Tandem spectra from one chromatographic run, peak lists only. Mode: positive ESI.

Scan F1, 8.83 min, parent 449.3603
strong (>30%): 449.3589
weak (<5%): 159.9675 163.0226 190.9582 191.0260 309.2141

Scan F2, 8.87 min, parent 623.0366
strong (>30%): 540.0104 623.0295
medium (5-30%): 204.9795 226.9509 248.9719 329.9605 331.9611 333.9518 349.9662 351.9586 353.9509 393.9693 413.9767 415.9550 415.9724 455.9951 457.9793 476.0049 477.9865 541.0070 558.0092 559.0121

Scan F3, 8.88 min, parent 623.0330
strong (>30%): 477.9939 540.0093 623.0349
medium (5-30%): 216.9223 226.9573 288.9421 289.9384 290.9211 331.9449 351.9599 391.9767 393.9719 413.9788 415.9702 455.9883 457.9846 475.9501 475.9944 477.9341 478.9875 541.0107 558.0190

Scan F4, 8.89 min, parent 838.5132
strong (>30%): 146.9817 184.0737 597.4882 721.4786 780.5491 781.5525
medium (5-30%): 148.9889 164.9874 167.9775 200.9522 226.9491 575.5077 576.4892 598.4863 652.5098 652.5975 722.4683 723.5035 768.5106 782.5280 836.4935 836.5353

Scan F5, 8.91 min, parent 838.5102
strong (>30%): 146.9815 184.0722 597.4886 721.4679 780.5559
medium (5-30%): 164.9897 176.0691 185.0785 216.9211 218.9206 226.9475 575.5083 597.4230 597.4464 598.4626 598.4946 778.6148 780.4095 781.5002 781.5594 782.5466 836.4997

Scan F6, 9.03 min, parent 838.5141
strong (>30%): 184.0740
medium (5-30%): 146.9808 185.0747 216.9268 226.9494 362.9296 575.4935 597.4391 597.4832 598.4677 721.4633 780.5482 781.5563 838.5103
weak (<5%): 158.9643 722.4301 776.5386

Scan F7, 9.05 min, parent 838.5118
strong (>30%): 184.0745
medium (5-30%): 146.9806 185.0809 216.9240 226.9525 597.4778 721.4702 722.4839 780.4779 780.5517 781.5416
weak (<5%): 167.9787 776.5465 782.5546 838.5120

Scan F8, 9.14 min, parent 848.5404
strong (>30%): 146.9798 597.4847 721.4879 780.5493 788.5229
medium (5-30%): 158.9725 164.9955 184.0690 200.9514 216.9234 226.9427 352.8891 575.4630 575.5072 598.4949 721.4388 722.4832 723.4917 780.4654 781.5477 782.5629 789.5302

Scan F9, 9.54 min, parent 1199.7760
strong (>30%): 1199.7761
medium (5-30%): 856.5433 1197.7595
weak (<5%): 216.9024 226.9489 352.8878 478.8432 569.3857 620.2714 804.5372 807.5754 810.5652 856.5862

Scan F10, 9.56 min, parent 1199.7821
strong (>30%): 1199.7734
medium (5-30%): 158.9644 216.9209 226.9479 608.7956 656.7972 804.5667 856.4893 856.5878 1197.7756
weak (<5%): 162.0500 200.9543 242.0720 420.8817 467.1310 522.8484 592.8655 598.8475 675.5341 805.4984 806.5810 881.7677

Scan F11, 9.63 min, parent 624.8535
strong (>30%): 216.9214 226.9542 622.0346
medium (5-30%): 158.9595 200.9566 218.9175 393.9627 415.9747 475.9661 477.9863 539.9619 540.0127 558.0201 623.0420
weak (<5%): 135.0096 162.0482 622.9357

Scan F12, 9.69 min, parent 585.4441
strong (>30%): 585.4518
medium (5-30%): 176.0623 216.9243 226.9481 529.3864 530.3972
weak (<5%): 120.9918 135.0047 158.9669 175.0699 177.0471 208.8837 218.9182 243.0038 243.9040 255.2322 333.1711 334.1693 512.3350 529.2177

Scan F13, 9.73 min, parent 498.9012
strong (>30%): 158.9636 226.9499
medium (5-30%): 156.9963 176.0668 198.8654 229.0619 238.1277

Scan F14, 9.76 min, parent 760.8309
strong (>30%): 184.0729 226.9511
medium (5-30%): 158.9657 184.0322 216.9232 218.9196 352.8939 354.8880 420.8833
weak (<5%): 185.0782 294.9389

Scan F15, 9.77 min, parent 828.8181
strong (>30%): 216.9240 226.9514
medium (5-30%): 146.9658 146.9851 158.9690 218.9210 284.9029 286.9027 294.9368 326.9012 352.8461 352.9033 354.8989 362.9277 420.8783 422.8829 553.4051 627.5197 645.3117 649.5219
weak (<5%): 294.9069 430.8722

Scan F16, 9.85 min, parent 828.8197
strong (>30%): 216.9225 226.9499
medium (5-30%): 146.9780 158.9635 200.9437 216.8747 218.9189 294.9423 298.0272 352.8924 353.9029 354.8842 362.9301 420.8770 422.8759 430.8916 430.9212 553.4333 559.5025 559.5472 623.4881 645.4948

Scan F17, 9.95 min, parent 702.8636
strong (>30%): 158.9650 226.9504
medium (5-30%): 216.9216 294.9337
weak (<5%): 227.9541 228.9590

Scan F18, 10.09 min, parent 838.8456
strong (>30%): 226.9528
medium (5-30%): 146.9837 158.9621 184.0721 216.9259 218.9050 227.9546 294.9501 362.9267 430.9001
weak (<5%): 200.9580 228.9485 498.8932

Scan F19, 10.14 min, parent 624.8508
strong (>30%): 158.9643 216.9232 226.9493 622.0247
medium (5-30%): 135.0029 200.9540 204.9741 218.9228 226.8904 226.9213 291.9370 352.9510 455.9771 477.9825 539.9990 558.0062 623.0315
weak (<5%): 176.0619 227.9545 354.8897 476.0248 541.0140

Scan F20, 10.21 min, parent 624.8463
strong (>30%): 158.9618 216.9218 226.9489 622.0292
medium (5-30%): 148.9389 200.9553 218.9233 455.9872 475.9989 477.9644 539.9338 540.0038 540.9932 558.0186 621.9363 623.0337
weak (<5%): 118.0079 292.9384 393.9862 420.8896 478.9982 621.8925

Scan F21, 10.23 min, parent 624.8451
strong (>30%): 158.9640 216.9242 226.9498 622.0275
medium (5-30%): 200.9514 216.8856 217.9203 218.0729 218.9202 393.9583 477.9696 539.9959 558.0182 623.0262
weak (<5%): 172.0356 243.9299 247.9281 331.9499 391.9808

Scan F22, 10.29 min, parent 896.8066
strong (>30%): 216.9229 226.9508
medium (5-30%): 135.0050 176.0658 218.9212 226.9006 268.9386 284.9102 294.9399 335.1952 352.9012 362.9287 420.8811 430.8743 430.9153 488.8929 773.5105
weak (<5%): 159.9737 280.8956 370.0365 769.4821 893.8416

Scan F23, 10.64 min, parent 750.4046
strong (>30%): 709.3797 710.3808 711.3775
medium (5-30%): 216.9199 226.9455 693.3575 712.3702

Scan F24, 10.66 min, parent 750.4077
strong (>30%): 709.3773 710.3774 711.3814
medium (5-30%): 712.3871
weak (<5%): 216.9219 226.9514 693.3564

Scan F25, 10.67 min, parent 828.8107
strong (>30%): 216.9206 226.9486
medium (5-30%): 146.9740 218.9224 227.9523 270.9697 286.0458 352.8646 352.8950 354.8950 420.8604 420.9078 430.9236 488.8636 773.4966
weak (<5%): 149.0215 200.9497 226.8839 353.9205 422.8691

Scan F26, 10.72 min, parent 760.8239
strong (>30%): 184.0708 216.9222 226.9503
medium (5-30%): 135.0012 158.9422 158.9654 162.0494 184.0384 216.8821 218.9187 284.9000 352.8964 362.9206 420.8833 422.8762 691.5183 758.5325
weak (<5%): 176.0635 270.9769 294.9343 312.8276 430.9084

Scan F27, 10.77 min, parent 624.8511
strong (>30%): 158.9658 216.9209 226.9520 622.0338
medium (5-30%): 218.9138 270.9718 294.9298 351.9341 353.9482 415.9577 455.9737 477.9840 540.0152 558.0294 621.9067 622.9108 622.9479 623.0431
weak (<5%): 107.9671 139.1098 176.0792 287.9508

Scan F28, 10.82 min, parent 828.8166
strong (>30%): 216.9204 226.9523
medium (5-30%): 146.9792 158.9623 200.9481 218.0727 218.8556 218.8880 218.9155 242.9298 270.9762 284.9255 286.0431 294.9430 336.9389 352.8982 362.9311 420.8835 422.8712 430.9257 474.9339 559.2469

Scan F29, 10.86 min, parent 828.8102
strong (>30%): 216.9231 226.9511
medium (5-30%): 147.9840 158.9620 175.0441 188.0243 200.9513 217.9283 218.8971 268.9639 294.9450 312.0433 336.9189 352.9029 354.0020 354.8975 358.9705 362.9024 362.9286 420.8858 422.8927 430.9106

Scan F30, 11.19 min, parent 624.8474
strong (>30%): 226.9505 622.0279
medium (5-30%): 158.9626 216.9241 217.0797 218.9273 286.9919 331.9597 353.9563 456.0006 457.9660 539.9694 540.0129 558.0197 622.9236 623.0352
weak (<5%): 148.0297 176.0715 184.9681 413.9728 477.9941 554.2014

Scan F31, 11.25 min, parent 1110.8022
strong (>30%): 226.9530 362.9286 430.9121
medium (5-30%): 158.9626 294.9354 362.8666 430.8427 498.8633 498.9027 566.8223 566.8921 634.8621 702.8678 780.5634
weak (<5%): 194.0217 270.9639 373.8828 438.2023 612.9083 702.8169 770.8580 856.5425

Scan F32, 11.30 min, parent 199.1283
strong (>30%): 181.1154
medium (5-30%): 141.0280 142.0447 153.0486 153.0809 165.0831 169.0759 170.0383 182.1145

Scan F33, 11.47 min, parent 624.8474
strong (>30%): 622.0271
medium (5-30%): 158.9635 200.9494 216.9227 218.9189 226.9469 287.1589 393.9357 393.9668 413.9656 475.9944 539.9500 539.9855 540.0228 541.0091 558.0231 621.8961 622.9420 623.0128
weak (<5%): 245.9497 350.9879 455.9892

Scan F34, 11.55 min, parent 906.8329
strong (>30%): 226.9509 362.9264
medium (5-30%): 158.9591 294.9376 362.8690 430.9122 498.8943
weak (<5%): 162.0503 225.0466 227.9494 298.0159 355.0741 566.8962

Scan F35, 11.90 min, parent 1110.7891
strong (>30%): 226.9519 362.9186 430.9227 498.8994
medium (5-30%): 158.9542 243.9416 270.9807 294.9398 352.8981 362.8330 362.8687 474.9276 566.8740 568.8759 623.3845 634.8710 702.7931 702.8381 703.8516 770.8577 909.7473 910.7452

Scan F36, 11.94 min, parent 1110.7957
strong (>30%): 226.9499 430.9167
medium (5-30%): 158.9687 294.9348 362.9168 430.8406 447.9069 496.8709 498.8610 498.9070 566.8898 634.8810 702.8450 770.8575 909.7695 910.8044
weak (<5%): 335.2509 360.9528 362.8063 363.9160 432.9003 634.7427

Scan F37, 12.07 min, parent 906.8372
strong (>30%): 226.9522 362.9256 430.9174
medium (5-30%): 158.9641 294.9370 498.9038
weak (<5%): 227.9451 566.8784

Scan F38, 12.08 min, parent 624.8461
strong (>30%): 226.9508 622.0287
medium (5-30%): 135.0015 158.9369 158.9647 216.9235 218.9280 393.9783 415.9731 475.9933 477.9878 540.0088 623.0370
weak (<5%): 153.1375 227.9561 286.9914 352.8890 353.9679 455.9539 478.9857 539.9227 621.8885

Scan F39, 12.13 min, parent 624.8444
strong (>30%): 216.9210 226.9501 622.0285
medium (5-30%): 158.9636 200.9516 218.9237 269.9362 475.9910 477.9982 539.9983 558.0123 623.0270
weak (<5%): 297.2809 455.9777

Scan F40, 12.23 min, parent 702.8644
strong (>30%): 226.9506
medium (5-30%): 158.9643 362.9243
weak (<5%): 227.9515

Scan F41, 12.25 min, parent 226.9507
strong (>30%): 162.9917 164.9893
medium (5-30%): 172.9933

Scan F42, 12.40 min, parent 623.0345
strong (>30%): 477.9881 540.0052 558.0163 623.0299
medium (5-30%): 269.9375 289.9452 290.9332 309.9496 331.9497 351.9576 353.9532 391.9831 393.9719 395.9656 413.9711 415.9709 455.9849 457.9773 475.9923 478.9916 541.0048 559.0119

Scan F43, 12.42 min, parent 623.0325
strong (>30%): 477.9897 540.0065 558.0133 623.0317
medium (5-30%): 247.9309 287.9507 289.9437 291.9417 329.9597 331.9492 351.9583 393.9734 395.9709 413.9770 415.9707 416.9605 455.9861 457.9792 475.9950 541.0054 559.0284
weak (<5%): 477.9109

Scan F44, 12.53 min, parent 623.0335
strong (>30%): 477.9898 540.0071 558.0163 623.0336
medium (5-30%): 287.9454 289.9444 331.9544 351.9606 353.9522 373.9644 393.9697 413.9760 415.9715 455.9835 457.9769 475.9922 541.0155
weak (<5%): 291.9429 329.9567 333.9438 391.9715

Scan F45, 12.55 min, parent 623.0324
strong (>30%): 477.9879 540.0052 623.0320
medium (5-30%): 269.9381 289.9466 329.9536 331.9535 351.9597 393.9718 413.9740 415.9693 455.9876 457.9799 475.9940 541.0076 558.0170
weak (<5%): 204.9747 247.9335 287.9463 291.9320 333.9477 559.0234

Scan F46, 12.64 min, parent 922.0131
strong (>30%): 922.0142
medium (5-30%): 301.1357
weak (<5%): 250.9386 254.8958 264.8730 274.9290 302.1402 317.0454 460.7395 581.7093 622.0374 677.9612 724.0112 729.9105 731.9576 751.5873 755.4680 766.2011 773.5743 777.9638 789.9741 796.7029

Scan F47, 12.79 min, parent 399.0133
strong (>30%): 115.9588 133.9684 151.9756 373.9651
medium (5-30%): 131.9761 149.9846 152.9777 167.9955 175.9788 203.9518 204.9720 247.9297 256.8890 288.9321 289.9427 290.9251 311.9524 329.9363 331.9280 333.9488 371.9664 393.9661

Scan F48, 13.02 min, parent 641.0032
strong (>30%): 602.0315
medium (5-30%): 397.8616 558.8536 601.9622 603.0196

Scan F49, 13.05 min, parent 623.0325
strong (>30%): 477.9902 540.0056 558.0193 623.0309
medium (5-30%): 289.9456 331.9515 351.9625 353.9530 393.9697 413.9758 415.9698 455.9871 457.9808 475.9942 541.0102
weak (<5%): 269.9337 290.9285 291.9380 311.9464 329.9554 395.9644 411.9820

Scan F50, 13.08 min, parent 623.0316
strong (>30%): 477.9881 540.0052 558.0172 623.0297
medium (5-30%): 287.9459 289.9444 291.9406 331.9532 351.9596 353.9558 393.9701 413.9753 415.9717 455.9885 457.9834 475.9935 541.0084 559.0242
weak (<5%): 204.9739 269.9388 290.9273 329.9594

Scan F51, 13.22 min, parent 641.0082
strong (>30%): 322.9107 331.9169 518.0052 602.0290 641.0148
medium (5-30%): 540.0031

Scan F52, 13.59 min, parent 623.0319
strong (>30%): 477.9879 540.0059 558.0173 623.0314
medium (5-30%): 125.9913 289.9434 331.9521 351.9590 393.9692 413.9776 415.9688 455.9856 457.9836 475.9933 541.0092
weak (<5%): 204.9750 269.9376 291.9398 329.9584 353.9550 395.9673 478.9850

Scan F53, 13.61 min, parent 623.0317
strong (>30%): 477.9883 540.0068 558.0172 623.0316
medium (5-30%): 269.9367 287.9470 289.9441 331.9515 351.9584 393.9703 413.9782 415.9722 455.9858 457.9844 475.9953 541.0082
weak (<5%): 290.9236 329.9570 352.9422 353.9580 395.9676 478.9826

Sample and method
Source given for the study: animalia
Mass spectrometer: maXis
Preparation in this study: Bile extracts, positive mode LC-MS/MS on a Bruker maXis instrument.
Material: bile
Method: positive mode LC-MS/MS, maXis
Dataset: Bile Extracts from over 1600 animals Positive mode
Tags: Bile Acids, Animals, Bile Salts
